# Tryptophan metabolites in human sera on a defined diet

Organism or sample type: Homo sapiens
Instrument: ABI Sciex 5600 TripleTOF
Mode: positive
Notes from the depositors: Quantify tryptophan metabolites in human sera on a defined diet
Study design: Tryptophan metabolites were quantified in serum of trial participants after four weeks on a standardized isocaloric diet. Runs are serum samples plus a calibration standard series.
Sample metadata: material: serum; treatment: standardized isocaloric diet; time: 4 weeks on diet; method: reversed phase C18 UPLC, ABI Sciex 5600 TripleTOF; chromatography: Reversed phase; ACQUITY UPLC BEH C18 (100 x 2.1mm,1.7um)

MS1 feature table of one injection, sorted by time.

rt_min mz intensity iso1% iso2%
16.87 358.332 9.5e1 - -
16.87 300.176 9.4e1 - -
16.87 342.813 6.7e1 - -
16.91 393.340 8.3e2 - -
16.91 183.156 6.7e2 - -
16.91 184.091 6.1e2 - -
16.91 238.165 5.2e2 - -
16.91 153.140 4.6e2 - -
16.91 371.358 4.5e2 - -
16.91 419.361 4.1e2 - -
16.91 199.152 4.1e2 - -
16.91 337.206 3.7e2 - -
16.91 367.380 3.4e2 - -
16.91 365.340 3.2e2 - -
16.91 163.124 1.9e2 - -
16.91 390.818 1.8e2 - -
16.91 245.252 1.8e2 - -
16.91 357.188 1.7e2 - -
16.91 135.129 1.6e2 - -
16.91 219.196 1.2e2 - -
16.91 207.196 9.7e1 - -
16.91 205.104 9.6e1 - -
16.94 229.240 4.7e2 - -
16.94 81.075 5.8e1 - -
16.98 332.150 6.1e1 - -
16.98 197.172 3.2e1 - -
17.02 491.421 1.7e2 - -
17.02 351.339 1.7e2 - -
17.02 167.086 1.1e2 - -
17.02 315.207 7.2e1 - -
17.02 393.251 6.8e1 - -
17.02 171.117 6.7e1 - -
17.02 69.998 4.4e1 - -
17.06 436.391 5.7e2 - -
17.06 167.049 5.4e2 - -
17.06 113.141 5.0e2 - -
17.06 399.814 3.5e2 - -
17.06 491.428 3.0e2 - -
17.06 352.357 1.6e2 - -
17.06 442.354 1.2e2 - -
